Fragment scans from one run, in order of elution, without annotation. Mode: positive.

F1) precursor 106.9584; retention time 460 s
55.0516: 25, 59.0081: 480, 60.9838: 79, 74.9304: 999, 75.0020: 599, 77.0175: 194, 78.9215: 32, 88.9534: 245, 89.0181: 269, 97.9562: 72, 104.9596: 25

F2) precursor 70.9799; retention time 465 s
53.0385: 100, 56.9627: 73, 64.9599: 37, 70.9809: 999

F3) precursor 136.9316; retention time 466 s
84.9575: 49, 87.0929: 12, 90.9489: 48, 92.9580: 14, 101.0020: 14, 108.9860: 71, 109.0129: 7, 112.0012: 40, 112.0131: 9, 118.9750: 48, 119.0094: 81, 119.0409: 8, 134.9382: 65, 136.9327: 999

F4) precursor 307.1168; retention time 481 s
95.0689: 167, 142.0579: 138, 153.0884: 124, 196.8719: 94, 210.8328: 252, 224.9002: 244, 249.0760: 148, 250.9946: 121, 253.0207: 217, 256.9099: 122, 261.0925: 101, 270.9432: 137, 274.9993: 118, 307.1156: 999

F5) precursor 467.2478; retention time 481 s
233.0477: 21, 261.1436: 14, 290.8680: 13, 304.2060: 16, 316.8099: 39, 317.8504: 22, 319.1464: 16, 347.1635: 12, 365.1476: 19, 367.7233: 13, 370.8765: 25, 395.7849: 25, 435.2199: 273, 467.2477: 999

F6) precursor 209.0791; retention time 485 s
62.9980: 174, 63.0113: 31, 84.9593: 69, 133.0197: 150, 150.9706: 140, 158.9038: 171, 158.9497: 111, 162.9032: 90, 164.9434: 323, 170.9354: 183, 172.9552: 312, 190.9671: 75, 191.0664: 999, 192.0302: 46

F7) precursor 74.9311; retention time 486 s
57.0338: 70, 74.9309: 999

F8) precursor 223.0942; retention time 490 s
62.9535: 235, 81.0311: 237, 84.9601: 999, 89.0605: 296, 97.0636: 251, 127.0071: 123, 133.0637: 487, 146.9588: 184, 158.9791: 156, 178.1247: 126, 186.9710: 402, 190.9766: 227, 192.9161: 155, 223.0956: 962

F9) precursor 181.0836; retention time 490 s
84.9162: 56, 84.9600: 999, 88.9528: 83, 95.0854: 88, 104.9705: 58, 113.0954: 172, 116.9330: 93, 116.9768: 102, 121.0093: 160, 134.9438: 184, 148.9647: 47, 150.9640: 122, 157.9442: 54, 163.0190: 85

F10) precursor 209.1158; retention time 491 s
84.9599: 750, 103.0137: 772, 128.9460: 723, 128.9685: 610, 130.9460: 480, 131.9540: 568, 157.1010: 695, 176.9622: 558, 190.9388: 751, 190.9655: 587, 191.0496: 999, 191.0658: 528, 191.9366: 619, 209.1120: 543

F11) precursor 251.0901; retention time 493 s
110.0667: 100, 123.0419: 103, 180.9279: 145, 182.9423: 178, 186.8273: 184, 189.9242: 89, 192.9422: 87, 193.0198: 110, 193.0835: 223, 204.9107: 197, 204.9941: 103, 214.9412: 254, 218.9345: 170, 251.0891: 999

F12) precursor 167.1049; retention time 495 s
58.9424: 349, 84.9592: 246, 85.0146: 361, 88.9540: 999, 90.9690: 386, 102.9329: 466, 105.0102: 577, 106.9741: 366, 120.9540: 827, 121.0983: 486, 134.9431: 329, 135.0197: 320, 136.9859: 497, 148.9579: 362

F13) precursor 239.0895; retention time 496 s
68.9843: 102, 84.9572: 66, 107.0847: 213, 149.0217: 47, 158.9621: 48, 160.9394: 269, 162.9046: 102, 164.0390: 114, 172.0056: 56, 174.9535: 159, 178.8874: 61, 192.9620: 113, 220.9872: 64, 239.0891: 999

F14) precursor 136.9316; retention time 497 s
86.9543: 166, 86.9760: 14, 87.0038: 14, 90.9467: 43, 90.9583: 9, 105.0095: 186, 108.9591: 100, 114.1147: 23, 115.0024: 13, 119.0080: 80, 136.9301: 999

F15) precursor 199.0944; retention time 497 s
82.9970: 118, 84.9605: 999, 118.9691: 212, 120.9533: 183, 123.0797: 136, 134.9414: 256, 134.9890: 135, 135.0176: 260, 146.9188: 346, 148.9526: 308, 150.9628: 310, 166.9579: 209, 178.8998: 167, 180.9750: 163

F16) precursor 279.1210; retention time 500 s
111.0065: 113, 120.0822: 188, 170.9271: 123, 176.9380: 192, 191.1027: 282, 192.9468: 117, 196.8522: 88, 200.9393: 118, 214.9397: 431, 233.0299: 106, 233.1132: 143, 260.9441: 121, 261.0772: 82, 279.1217: 999

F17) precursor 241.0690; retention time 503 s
162.9299: 76, 194.9629: 15, 205.0178: 69, 208.9460: 30, 208.9796: 135, 209.0151: 63, 221.0698: 44, 222.9300: 78, 223.0601: 58, 223.0762: 114, 224.8987: 67, 241.0693: 999

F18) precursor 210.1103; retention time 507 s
74.9281: 51, 80.9465: 378, 158.0738: 151, 159.1724: 252, 167.8961: 632, 167.9360: 34, 176.8748: 999, 178.8970: 528, 185.1488: 106, 192.1023: 503, 192.9227: 349, 193.1300: 176, 210.1066: 971

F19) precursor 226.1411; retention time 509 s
84.9592: 117, 109.0988: 91, 125.9636: 71, 135.9440: 126, 148.9601: 103, 172.8979: 108, 176.0326: 119, 182.9207: 129, 191.0431: 65, 194.1151: 999, 198.9299: 77, 207.9719: 90, 208.0621: 137, 214.9335: 119

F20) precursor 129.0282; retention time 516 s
55.0561: 171, 56.9417: 404, 76.9269: 112, 76.9940: 97, 79.0146: 198, 84.0801: 155, 84.9585: 260, 85.0243: 290, 94.9885: 167, 97.0044: 999, 97.1221: 84, 98.9744: 115, 100.9323: 396, 127.0006: 118

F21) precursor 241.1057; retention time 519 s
69.0676: 170, 84.9620: 79, 118.9430: 142, 137.0278: 66, 153.0212: 128, 166.0140: 111, 167.1091: 151, 180.9794: 211, 181.0468: 79, 190.9397: 167, 208.9276: 79, 208.9570: 129, 209.0312: 79, 241.1062: 999

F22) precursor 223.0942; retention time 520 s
58.9607: 363, 84.9608: 999, 88.9525: 231, 92.8973: 160, 113.9887: 305, 172.9367: 472, 175.0488: 117, 180.0779: 149, 190.9826: 208, 191.0513: 175, 194.9076: 203, 204.8848: 174, 205.0695: 108, 223.0927: 293

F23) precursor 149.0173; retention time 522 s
84.9601: 291, 116.9860: 999

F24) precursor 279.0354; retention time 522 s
90.9758: 222, 112.0255: 180, 140.9128: 192, 149.0233: 999, 189.0029: 339, 201.9413: 144, 214.9170: 140, 214.9431: 231, 216.9969: 259, 233.0309: 217, 235.0096: 174, 260.9520: 140, 261.1112: 157, 279.0315: 204

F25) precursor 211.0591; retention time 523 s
79.0503: 29, 80.9468: 64, 84.9604: 170, 110.9732: 31, 121.0292: 198, 149.0231: 999, 160.9566: 27, 161.0189: 38, 166.9433: 44, 178.9504: 32, 178.9745: 53, 192.9475: 102, 204.9798: 103

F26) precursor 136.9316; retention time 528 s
84.9593: 77, 92.9626: 82, 101.0076: 31, 102.9696: 19, 104.9368: 119, 104.9738: 5, 105.9934: 17, 106.9945: 69, 109.0608: 28, 118.9199: 157, 118.9504: 50, 119.0091: 229, 127.9677: 23, 136.9320: 999

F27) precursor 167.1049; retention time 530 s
56.9361: 170, 58.9415: 190, 72.0422: 298, 76.9975: 303, 84.9594: 999, 88.9526: 532, 98.9864: 239, 105.0107: 635, 106.9721: 211, 107.0482: 234, 120.9523: 959, 122.9674: 185, 135.0228: 316, 137.0375: 353

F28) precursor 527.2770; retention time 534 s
69.0680: 162, 84.0532: 221, 99.0798: 110, 107.0885: 151, 142.0621: 97, 186.0833: 111, 233.0690: 154, 365.1503: 101, 419.2349: 110, 463.2458: 144, 464.4955: 119, 476.8515: 102, 494.6970: 140, 509.2588: 999

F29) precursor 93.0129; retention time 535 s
60.9495: 147, 62.9894: 31, 73.0271: 9, 75.0018: 158, 84.9599: 193, 84.9956: 5, 93.0128: 999

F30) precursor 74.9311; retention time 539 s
57.2837: 12, 62.9989: 20, 63.2405: 15, 65.9781: 61, 74.9310: 999

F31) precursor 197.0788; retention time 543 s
55.0540: 313, 83.0835: 313, 84.9610: 999, 125.0232: 240, 125.0477: 245, 128.9848: 239, 146.9744: 273, 152.0451: 545, 155.0416: 198, 161.0148: 260, 164.9722: 297, 165.0108: 211, 178.9739: 587, 191.0686: 212

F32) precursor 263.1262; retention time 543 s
84.9585: 173, 152.0594: 363, 156.8898: 128, 170.9888: 177, 189.0428: 204, 195.0331: 131, 196.0829: 281, 198.9383: 254, 215.0652: 117, 230.8913: 202, 231.0527: 116, 233.0721: 224, 244.9659: 105, 263.1270: 999

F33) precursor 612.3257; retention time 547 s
557.0397: 79, 594.6581: 59, 602.3674: 28, 603.1750: 80, 604.9035: 77, 605.1943: 77, 608.3128: 61, 608.6935: 75, 609.1329: 79, 609.6292: 32, 610.0183: 135, 610.6666: 79, 610.8233: 83, 612.3245: 999

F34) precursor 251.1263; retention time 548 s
74.9299: 570, 84.9613: 678, 133.0988: 250, 145.0164: 264, 163.1102: 381, 174.9635: 215, 186.9011: 425, 189.1172: 322, 199.0618: 185, 201.2544: 127, 202.9571: 198, 205.1235: 465, 233.0034: 351, 251.1228: 999

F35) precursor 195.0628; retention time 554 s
74.9316: 110, 84.9598: 999, 103.0100: 122, 118.9463: 95, 118.9621: 115, 130.9444: 141, 133.0276: 54, 135.0572: 45, 136.9312: 94, 147.0200: 215, 148.9584: 195, 176.9560: 84, 177.0355: 43, 195.0647: 48

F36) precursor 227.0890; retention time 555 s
84.9600: 999, 92.0561: 205, 131.0858: 259, 131.0996: 61, 132.9518: 84, 136.9311: 514, 150.8701: 70, 166.9241: 112, 176.9607: 326, 184.0994: 161, 190.9481: 92, 194.9350: 573, 195.0829: 257, 227.0888: 509

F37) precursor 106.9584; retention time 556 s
56.9655: 31, 59.0077: 593, 60.9859: 127, 74.9309: 999, 75.0020: 742, 75.0876: 21, 77.0174: 281, 83.9471: 42, 84.9566: 24, 85.0209: 24, 88.9527: 259, 89.0183: 307

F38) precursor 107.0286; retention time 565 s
74.9305: 226, 75.0035: 14, 77.0181: 272, 84.9595: 12, 89.0209: 26, 93.0125: 14, 107.0286: 999

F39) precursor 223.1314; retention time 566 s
73.0273: 335, 84.9610: 505, 105.0310: 999, 144.9600: 492, 146.9356: 359, 148.9611: 784, 186.9744: 535, 187.0451: 337, 191.0989: 854, 194.9064: 306, 204.9832: 619, 205.9814: 365, 208.9752: 478, 223.1315: 375

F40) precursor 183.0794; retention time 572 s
56.9627: 360, 95.0150: 422, 96.9981: 448, 107.9280: 393, 111.0113: 326, 118.9628: 311, 133.0218: 412, 136.9329: 244, 138.9103: 260, 138.9690: 353, 146.9607: 999, 160.9920: 268, 164.8706: 291, 165.0140: 270

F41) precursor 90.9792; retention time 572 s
58.9531: 125, 58.9617: 208, 62.9617: 269, 62.9805: 375, 90.9785: 999

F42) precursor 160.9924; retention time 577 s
56.9429: 85, 68.9827: 353, 74.9531: 78, 84.9612: 313, 85.0140: 172, 85.0234: 101, 97.0036: 131, 109.0247: 73, 114.9560: 109, 116.9628: 86, 117.0016: 999, 124.9517: 99, 128.9998: 104, 160.9903: 395

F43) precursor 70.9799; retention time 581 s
56.9648: 97, 70.9796: 999

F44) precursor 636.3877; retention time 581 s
625.5400: 120, 629.3660: 120, 630.3306: 121, 632.2690: 156, 632.3597: 153, 632.8998: 122, 633.6171: 123, 633.7615: 125, 634.0453: 120, 634.3355: 260, 634.4631: 147, 634.7111: 148, 634.7739: 164, 636.3863: 999

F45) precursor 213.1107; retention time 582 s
69.0677: 217, 83.9724: 382, 84.9614: 406, 84.9897: 34, 98.9869: 249, 109.1042: 464, 141.1107: 314, 144.9394: 138, 145.0004: 285, 148.9312: 383, 148.9639: 26, 180.9594: 106, 193.0601: 357, 213.1107: 999

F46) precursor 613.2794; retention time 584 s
79.0534: 180, 81.0329: 260, 81.0691: 313, 83.0495: 361, 91.0548: 187, 95.0858: 192, 131.0859: 215, 149.0995: 239, 167.1082: 175, 172.1010: 223, 245.1516: 174, 395.2434: 187, 557.0737: 170, 613.2846: 999

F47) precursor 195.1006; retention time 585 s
84.9597: 999, 102.9457: 55, 107.0490: 130, 118.9432: 72, 121.1013: 88, 130.9481: 66, 133.0053: 48, 136.9284: 64, 147.0198: 130, 148.9560: 84, 149.0232: 45, 151.9331: 113, 162.9650: 45, 195.0999: 130

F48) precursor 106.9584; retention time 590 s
74.9312: 999, 75.0083: 40, 77.0174: 417, 78.9956: 103, 84.9596: 61, 88.9515: 41, 88.9874: 24, 89.0168: 303, 89.0597: 49, 92.9824: 53, 97.9588: 124, 106.9564: 576

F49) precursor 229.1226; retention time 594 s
63.0339: 60, 98.9737: 436, 107.0696: 30, 117.0322: 317, 152.9664: 77, 165.0628: 321, 178.0739: 228, 178.9550: 104, 185.1150: 203, 211.0042: 281, 211.0356: 42, 211.1293: 166, 212.1365: 64, 229.1224: 999

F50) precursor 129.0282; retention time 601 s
55.0561: 134, 56.9421: 105, 68.9833: 122, 76.9974: 117, 79.0134: 181, 83.0111: 127, 83.0515: 49, 84.9603: 129, 85.0218: 210, 97.0045: 999, 100.9336: 46, 109.0244: 77

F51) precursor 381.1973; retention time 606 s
262.1318: 8, 316.9091: 5, 349.0576: 7, 356.0580: 7, 358.9046: 17, 364.0162: 8, 373.2150: 88, 373.7160: 29, 381.1983: 999

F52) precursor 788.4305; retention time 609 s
610.7029: 110, 699.8976: 115, 741.5638: 118, 755.9589: 97, 781.2016: 115, 781.5212: 118, 781.7803: 123, 782.6089: 121, 784.1830: 117, 785.8339: 114, 786.0607: 104, 786.4948: 132, 786.8746: 153, 788.4319: 999

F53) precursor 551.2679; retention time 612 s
381.6929: 30, 518.8447: 32, 531.2832: 27, 537.7527: 75, 546.1453: 77, 547.0215: 51, 547.4500: 76, 547.5176: 30, 547.5916: 93, 547.8349: 32, 548.0894: 77, 549.5505: 75, 549.6469: 29, 551.2680: 999

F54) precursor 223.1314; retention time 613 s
75.0253: 372, 84.9570: 76, 127.0071: 122, 128.9408: 286, 147.0108: 245, 158.9643: 57, 164.9489: 134, 172.9361: 200, 176.9075: 206, 178.9846: 73, 186.9707: 174, 190.9788: 186, 191.1030: 999, 205.1001: 220

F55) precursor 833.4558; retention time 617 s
431.2578: 7, 439.8839: 21, 726.0609: 33, 782.4255: 37, 797.1830: 6, 817.6885: 8, 821.4365: 20, 827.4135: 11, 830.7408: 29, 831.5778: 28, 831.7206: 38, 831.8109: 40, 831.9051: 41, 833.4540: 999

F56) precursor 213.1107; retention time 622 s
57.0679: 397, 83.0845: 232, 111.0469: 668, 121.0975: 410, 131.0890: 561, 134.9430: 716, 136.9469: 450, 137.0997: 999, 141.1157: 646, 153.0914: 469, 169.0715: 676, 177.0866: 403, 194.9073: 511, 199.1845: 694

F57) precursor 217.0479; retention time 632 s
90.9861: 999, 112.9742: 143, 127.0094: 248, 150.9515: 87, 153.1279: 249, 166.9919: 50, 193.8500: 70, 199.1499: 173

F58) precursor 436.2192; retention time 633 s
89.0589: 929, 124.0092: 311, 189.0484: 437, 233.0614: 499, 277.0955: 833, 290.1337: 252, 332.1491: 510, 339.8919: 198, 370.1796: 692, 388.2179: 671, 414.3803: 239, 419.2232: 222, 427.7247: 668, 436.2216: 999

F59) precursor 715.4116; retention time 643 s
711.0442: 234, 711.1505: 162, 712.2108: 137, 713.1209: 129, 713.2633: 236, 713.4059: 169, 713.4540: 173, 713.5915: 338, 713.6806: 190, 713.7339: 195, 713.7945: 284, 713.8395: 210, 713.8769: 161, 715.4039: 999

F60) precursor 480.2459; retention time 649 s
133.0829: 147, 186.1106: 152, 215.0644: 64, 233.0740: 98, 247.1521: 248, 259.0827: 152, 277.0940: 87, 348.1633: 92, 370.1724: 332, 384.8882: 63, 414.1983: 303, 458.2183: 107, 471.2394: 150, 480.2496: 999

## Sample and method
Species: Mus musculus
Acquired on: 6545 Q-TOF LC/MS
Sample: latitude and longitude as deposited: 40.00 N, 83.02 W; material: bronchoalveolar lavage fluid; treatment: LPS, no vesicle treatment; health: ARDS (acute respiratory distress syndrome); extract: chloroform-methanol-water (1:3:1)
Study: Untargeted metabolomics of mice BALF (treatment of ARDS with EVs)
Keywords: BALF, Mouse, ARDS, Lung inflammation, Extracellular vesicles
